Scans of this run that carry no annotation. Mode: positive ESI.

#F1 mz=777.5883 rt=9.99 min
m/z (Th) | 226.953 | 287.196 | 288.919 | 305.174 | 351.296 | 413.261 | 474.253 | 526.388 | 643.278 | 644.295
Abund | 1000 | 554 | 892 | 542 | 602 | 602 | 651 | 542 | 831 | 590

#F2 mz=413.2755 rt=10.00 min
m/z (Th) | 175.947 | 275.029 | 287.139 | 301.134 | 371.170 | 410.251 | 410.469 | 410.775 | 411.346 | 411.483
Abund | 597 | 625 | 778 | 694 | 972 | 652 | 1000 | 722 | 972 | 611

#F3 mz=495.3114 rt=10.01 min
m/z (Th) | 157.088 | 158.970 | 207.095 | 226.952 | 279.149 | 362.929 | 492.554 | 493.244 | 493.324 | 493.672
Abund | 111 | 122 | 102 | 1000 | 109 | 131 | 133 | 146 | 175 | 111

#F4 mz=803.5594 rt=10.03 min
m/z (Th) | 171.006 | 226.947 | 257.108 | 301.140 | 362.927 | 413.267 | 414.268 | 415.280 | 465.218 | 496.847
Abund | 174 | 146 | 99 | 270 | 126 | 1000 | 385 | 130 | 99 | 105

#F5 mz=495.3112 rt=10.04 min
m/z (Th) | 158.963 | 172.117 | 226.952 | 256.222 | 294.934 | 337.935 | 353.287 | 362.927 | 455.121 | 493.782
Abund | 285 | 213 | 1000 | 221 | 306 | 243 | 259 | 349 | 311 | 251

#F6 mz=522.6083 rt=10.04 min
m/z (Th) | 147.118 | 184.888 | 243.816 | 451.378 | 451.970 | 452.376 | 455.278 | 465.768 | 488.835 | 520.591
Abund | 576 | 905 | 588 | 741 | 612 | 1000 | 800 | 517 | 682 | 800

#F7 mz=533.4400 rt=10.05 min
m/z (Th) | 134.117 | 158.964 | 240.114 | 414.774 | 451.370 | 490.185 | 495.293 | 496.322 | 531.390 | 531.431
Abund | 240 | 245 | 333 | 265 | 265 | 260 | 1000 | 373 | 515 | 255

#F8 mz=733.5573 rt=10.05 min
m/z (Th) | 158.963 | 226.951 | 270.894 | 294.940 | 343.084 | 362.929 | 423.349 | 442.865 | 709.344 | 729.578
Abund | 585 | 1000 | 443 | 462 | 500 | 443 | 547 | 500 | 443 | 528

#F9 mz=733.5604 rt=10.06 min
m/z (Th) | 200.956 | 226.955 | 315.222 | 345.243 | 440.269 | 529.878 | 600.187 | 619.415 | 655.281 | 730.466
Abund | 349 | 1000 | 380 | 349 | 349 | 349 | 349 | 388 | 364 | 434

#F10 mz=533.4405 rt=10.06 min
m/z (Th) | 156.949 | 184.888 | 262.919 | 304.980 | 322.936 | 385.232 | 430.912 | 460.283 | 495.303 | 531.363
Abund | 505 | 423 | 433 | 443 | 454 | 515 | 1000 | 464 | 670 | 557

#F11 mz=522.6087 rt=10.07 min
m/z (Th) | 205.115 | 270.301 | 271.148 | 315.190 | 388.293 | 388.850 | 503.304 | 519.486 | 519.785 | 520.577
Abund | 298 | 325 | 298 | 272 | 364 | 291 | 397 | 338 | 278 | 1000

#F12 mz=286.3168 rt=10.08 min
m/z (Th) | 111.114 | 166.162 | 200.990 | 218.909 | 240.234 | 261.897 | 267.280 | 284.295 | 284.331
Abund | 62 | 48 | 54 | 48 | 48 | 50 | 49 | 1000 | 128

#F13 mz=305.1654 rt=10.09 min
m/z (Th) | 91.056 | 131.084 | 158.967 | 176.986 | 258.153 | 265.848 | 303.103 | 303.156
Abund | 893 | 607 | 1000 | 643 | 893 | 661 | 625 | 607

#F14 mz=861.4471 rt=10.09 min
m/z (Th) | 184.887 | 226.949 | 388.858 | 409.231 | 410.226 | 475.186 | 518.140 | 743.605 | 857.557 | 859.539
Abund | 233 | 443 | 224 | 288 | 251 | 402 | 233 | 242 | 228 | 1000

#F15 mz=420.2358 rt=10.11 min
m/z (Th) | 138.039 | 149.023 | 206.096 | 218.100 | 232.119 | 246.137 | 247.142 | 278.101 | 340.219 | 349.675
Abund | 1000 | 571 | 966 | 689 | 639 | 580 | 748 | 748 | 580 | 781

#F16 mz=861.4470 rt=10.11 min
m/z (Th) | 226.953 | 231.177 | 244.169 | 257.112 | 310.078 | 320.883 | 475.190 | 564.341 | 859.483 | 859.534
Abund | 497 | 388 | 551 | 361 | 361 | 422 | 388 | 381 | 483 | 1000

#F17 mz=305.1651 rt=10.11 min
m/z (Th) | 149.022 | 155.082 | 196.993 | 303.105 | 303.147
Abund | 758 | 1000 | 652 | 955 | 652

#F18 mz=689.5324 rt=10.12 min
m/z (Th) | 129.995 | 199.135 | 226.950 | 278.888 | 343.025 | 362.939 | 416.312 | 456.772 | 564.063 | 675.487
Abund | 895 | 965 | 825 | 807 | 825 | 825 | 877 | 1000 | 842 | 825

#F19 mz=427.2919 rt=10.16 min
m/z (Th) | 226.951 | 245.076 | 288.922 | 311.294 | 357.195 | 362.925 | 408.359 | 424.451 | 424.483 | 425.484
Abund | 1000 | 135 | 285 | 199 | 149 | 207 | 130 | 133 | 276 | 188

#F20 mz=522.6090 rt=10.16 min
m/z (Th) | 123.113 | 128.955 | 151.032 | 153.089 | 184.886 | 192.085 | 295.248 | 331.256 | 441.329 | 520.569
Abund | 533 | 511 | 500 | 478 | 1000 | 478 | 467 | 522 | 478 | 489

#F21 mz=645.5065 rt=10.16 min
m/z (Th) | 226.951 | 242.925 | 352.180 | 418.360 | 507.126 | 508.105 | 509.879 | 557.281 | 601.332 | 642.587
Abund | 1000 | 524 | 524 | 572 | 524 | 536 | 703 | 643 | 548 | 536

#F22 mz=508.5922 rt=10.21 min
m/z (Th) | 226.948 | 274.099 | 306.894 | 419.402 | 439.075 | 441.292 | 456.843 | 471.102 | 475.797 | 476.288
Abund | 693 | 515 | 525 | 564 | 535 | 851 | 475 | 1000 | 485 | 545

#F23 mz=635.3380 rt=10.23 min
m/z (Th) | 226.954 | 362.925 | 430.910 | 460.222 | 461.235 | 561.283 | 562.284 | 563.300 | 564.297 | 589.276
Abund | 172 | 242 | 179 | 145 | 155 | 1000 | 425 | 487 | 163 | 121

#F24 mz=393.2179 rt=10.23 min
m/z (Th) | 135.115 | 140.990 | 156.142 | 158.962 | 160.113 | 243.943 | 268.306 | 307.246 | 313.190 | 322.971
Abund | 928 | 750 | 875 | 822 | 715 | 1000 | 982 | 857 | 786 | 839

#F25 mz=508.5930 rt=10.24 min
m/z (Th) | 123.080 | 163.080 | 257.309 | 286.317 | 304.990 | 336.765 | 426.067 | 441.295 | 464.192 | 481.801
Abund | 852 | 983 | 852 | 852 | 967 | 852 | 885 | 885 | 1000 | 852

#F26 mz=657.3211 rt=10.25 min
m/z (Th) | 201.955 | 226.950 | 357.221 | 469.212 | 539.241 | 540.242 | 585.282 | 586.287 | 622.985 | 655.416
Abund | 468 | 802 | 451 | 604 | 856 | 513 | 1000 | 658 | 487 | 532

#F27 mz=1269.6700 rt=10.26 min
m/z (Th) | 226.952 | 430.910 | 634.313 | 634.879 | 635.322 | 636.323 | 637.328
Abund | 36 | 34 | 57 | 20 | 1000 | 463 | 127

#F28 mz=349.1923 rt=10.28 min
m/z (Th) | 226.948 | 232.980 | 243.058 | 347.170 | 347.226 | 347.249
Abund | 958 | 750 | 1000 | 562 | 1000 | 646

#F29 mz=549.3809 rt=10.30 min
m/z (Th) | 266.278 | 419.019 | 477.773 | 485.367 | 513.392 | 514.388 | 543.392 | 546.486 | 547.259 | 547.366
Abund | 136 | 138 | 144 | 219 | 1000 | 593 | 185 | 141 | 146 | 164

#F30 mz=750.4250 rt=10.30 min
m/z (Th) | 683.448 | 693.348 | 694.351 | 696.340 | 709.380 | 710.384 | 711.380 | 712.386 | 713.380 | 747.586
Abund | 44 | 89 | 37 | 40 | 1000 | 423 | 607 | 213 | 46 | 40

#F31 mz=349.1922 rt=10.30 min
m/z (Th) | 161.134 | 205.069 | 215.126 | 280.894 | 285.183 | 318.157 | 347.127 | 347.188
Abund | 1000 | 733 | 633 | 650 | 617 | 733 | 450 | 700

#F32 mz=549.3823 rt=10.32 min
m/z (Th) | 130.157 | 243.942 | 481.261 | 511.364 | 513.391 | 514.394 | 515.395 | 546.402 | 547.329 | 547.424
Abund | 103 | 99 | 134 | 63 | 1000 | 407 | 151 | 126 | 106 | 58

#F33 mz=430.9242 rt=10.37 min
m/z (Th) | 158.965 | 174.080 | 226.951 | 311.295 | 346.134 | 366.019 | 428.282 | 429.260 | 429.306 | 429.370
Abund | 210 | 96 | 1000 | 171 | 92 | 82 | 328 | 112 | 193 | 156

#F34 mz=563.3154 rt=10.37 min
m/z (Th) | 226.952 | 362.923 | 435.249 | 447.220 | 461.230 | 507.272 | 534.257 | 535.276 | 561.286 | 561.386
Abund | 935 | 515 | 913 | 793 | 1000 | 500 | 612 | 757 | 797 | 649

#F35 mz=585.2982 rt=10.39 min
m/z (Th) | 158.961 | 176.985 | 226.951 | 298.862 | 430.912 | 476.200 | 582.355 | 582.401 | 582.895 | 583.327
Abund | 259 | 150 | 342 | 157 | 163 | 150 | 204 | 380 | 316 | 1000

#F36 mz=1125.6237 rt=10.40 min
m/z (Th) | 226.948 | 562.293 | 563.301 | 563.431 | 564.305 | 565.306 | 566.884 | 585.287 | 1057.080 | 1123.784
Abund | 21 | 101 | 1000 | 29 | 307 | 151 | 23 | 21 | 21 | 23

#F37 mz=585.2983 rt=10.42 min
m/z (Th) | 158.964 | 226.949 | 242.931 | 255.295 | 302.143 | 362.927 | 582.397 | 582.831 | 583.327 | 583.405
Abund | 168 | 200 | 146 | 141 | 148 | 180 | 133 | 163 | 1000 | 235

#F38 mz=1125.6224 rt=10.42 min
m/z (Th) | 226.953 | 362.927 | 430.903 | 562.290 | 563.299 | 563.532 | 564.305 | 565.306 | 658.329 | 1123.778
Abund | 69 | 27 | 53 | 122 | 1000 | 28 | 448 | 55 | 21 | 30

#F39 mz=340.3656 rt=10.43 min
m/z (Th) | 133.105 | 133.986 | 135.001 | 257.105 | 270.981 | 323.157 | 326.180 | 327.079
Abund | 904 | 904 | 1000 | 711 | 885 | 731 | 846 | 673

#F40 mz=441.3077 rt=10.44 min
m/z (Th) | 217.045 | 316.174 | 367.345 | 371.163 | 372.169 | 399.194 | 438.103 | 438.242 | 438.511 | 439.233
Abund | 774 | 887 | 694 | 710 | 822 | 758 | 742 | 1000 | 742 | 903

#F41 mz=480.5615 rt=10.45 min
m/z (Th) | 183.172 | 208.949 | 217.098 | 226.253 | 344.888 | 441.295 | 442.302 | 443.321 | 478.281 | 478.435
Abund | 172 | 136 | 119 | 119 | 155 | 1000 | 534 | 133 | 215 | 164

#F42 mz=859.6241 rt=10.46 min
m/z (Th) | 226.951 | 311.928 | 315.149 | 362.934 | 363.924 | 441.296 | 442.298 | 443.294 | 583.885 | 728.792
Abund | 282 | 82 | 91 | 88 | 72 | 1000 | 487 | 91 | 104 | 79

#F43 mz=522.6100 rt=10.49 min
m/z (Th) | 184.891 | 185.908 | 320.872 | 338.960 | 388.856 | 441.298 | 457.290 | 488.838 | 520.586 | 520.652
Abund | 789 | 719 | 719 | 831 | 831 | 817 | 817 | 747 | 1000 | 916

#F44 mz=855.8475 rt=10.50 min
m/z (Th) | 226.950 | 243.944 | 308.112 | 309.987 | 315.222 | 430.908 | 439.285 | 441.297 | 442.301 | 853.604
Abund | 118 | 51 | 31 | 34 | 36 | 42 | 33 | 1000 | 177 | 31

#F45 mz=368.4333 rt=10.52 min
m/z (Th) | 107.967 | 165.104 | 240.173 | 300.979 | 302.213 | 303.095 | 303.132 | 303.158 | 324.313 | 351.318
Abund | 616 | 513 | 513 | 1000 | 680 | 706 | 577 | 590 | 551 | 539

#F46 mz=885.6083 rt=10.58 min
m/z (Th) | 226.949 | 441.295 | 442.301 | 469.364 | 533.250 | 606.283 | 607.286 | 608.288 | 609.270 | 610.282
Abund | 367 | 1000 | 266 | 415 | 423 | 283 | 501 | 330 | 196 | 216

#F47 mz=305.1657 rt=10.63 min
m/z (Th) | 149.031 | 236.942 | 264.227 | 303.128 | 303.182 | 303.241
Abund | 500 | 480 | 370 | 1000 | 370 | 520

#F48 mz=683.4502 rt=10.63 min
m/z (Th) | 158.963 | 226.951 | 263.151 | 401.109 | 437.238 | 476.983 | 504.318 | 582.918 | 594.294 | 651.201
Abund | 1000 | 649 | 543 | 660 | 628 | 521 | 511 | 649 | 820 | 521

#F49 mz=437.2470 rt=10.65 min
m/z (Th) | 146.077 | 184.889 | 253.879 | 278.143 | 303.016 | 315.157 | 371.158 | 372.163 | 375.159 | 434.255
Abund | 667 | 1000 | 654 | 821 | 731 | 693 | 756 | 911 | 680 | 654

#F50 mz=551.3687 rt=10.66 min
m/z (Th) | 126.979 | 130.157 | 131.168 | 155.070 | 198.080 | 265.962 | 294.288 | 294.944 | 481.274 | 549.310
Abund | 739 | 1000 | 753 | 739 | 739 | 712 | 808 | 767 | 891 | 739

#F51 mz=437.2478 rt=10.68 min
m/z (Th) | 141.162 | 149.028 | 184.886 | 217.104 | 226.962 | 273.259 | 320.866 | 371.166 | 389.464 | 435.218
Abund | 460 | 460 | 1000 | 405 | 522 | 469 | 505 | 910 | 450 | 595

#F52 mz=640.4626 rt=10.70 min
m/z (Th) | 94.892 | 233.206 | 283.263 | 297.250 | 339.270 | 362.932 | 547.587 | 637.388 | 637.966 | 638.611
Abund | 393 | 339 | 1000 | 351 | 345 | 381 | 339 | 512 | 464 | 554

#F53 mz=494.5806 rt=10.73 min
m/z (Th) | 158.966 | 226.949 | 242.244 | 242.284 | 294.933 | 318.812 | 362.927 | 455.128 | 455.314 | 456.321
Abund | 667 | 885 | 333 | 468 | 417 | 340 | 455 | 327 | 1000 | 487

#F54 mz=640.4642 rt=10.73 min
m/z (Th) | 214.160 | 227.168 | 265.958 | 283.264 | 371.227 | 471.263 | 569.322 | 637.345 | 637.447 | 638.458
Abund | 594 | 542 | 740 | 1000 | 583 | 604 | 667 | 990 | 677 | 646

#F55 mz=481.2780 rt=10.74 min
m/z (Th) | 128.956 | 153.092 | 171.007 | 338.397 | 411.219 | 415.252 | 441.299 | 442.301 | 443.304 | 444.298
Abund | 39 | 47 | 47 | 49 | 41 | 42 | 1000 | 327 | 55 | 43

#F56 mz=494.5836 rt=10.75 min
m/z (Th) | 158.963 | 226.950 | 242.282 | 270.314 | 362.920 | 427.283 | 437.253 | 455.311 | 456.310 | 463.276
Abund | 164 | 431 | 195 | 161 | 167 | 181 | 152 | 1000 | 259 | 221

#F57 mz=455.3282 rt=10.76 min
m/z (Th) | 184.890 | 226.253 | 301.141 | 305.173 | 316.155 | 387.248 | 388.862 | 413.270 | 453.232 | 453.299
Abund | 427 | 446 | 436 | 491 | 464 | 436 | 509 | 691 | 536 | 1000

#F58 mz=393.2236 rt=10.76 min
m/z (Th) | 182.094 | 221.119 | 226.951 | 256.961 | 325.062 | 326.952 | 334.159 | 391.190 | 391.269 | 391.363
Abund | 644 | 678 | 814 | 678 | 780 | 729 | 881 | 1000 | 763 | 695

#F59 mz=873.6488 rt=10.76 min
m/z (Th) | 226.950 | 315.158 | 430.915 | 441.296 | 442.302 | 455.313 | 456.317 | 457.263 | 457.362 | 702.857
Abund | 266 | 158 | 237 | 927 | 261 | 1000 | 439 | 133 | 259 | 150

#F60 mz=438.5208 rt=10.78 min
m/z (Th) | 214.253 | 218.099 | 232.915 | 302.986 | 315.159 | 367.232 | 368.190 | 371.156 | 395.186 | 436.254
Abund | 402 | 381 | 505 | 371 | 1000 | 371 | 454 | 763 | 402 | 505

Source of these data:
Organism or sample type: Cyanobacteria
Mass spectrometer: maXis
Preparation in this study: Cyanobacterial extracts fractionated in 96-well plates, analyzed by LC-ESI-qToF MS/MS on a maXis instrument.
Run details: method: LC-ESI-qToF MS/MS, maXis
Study: Cyanobacteria
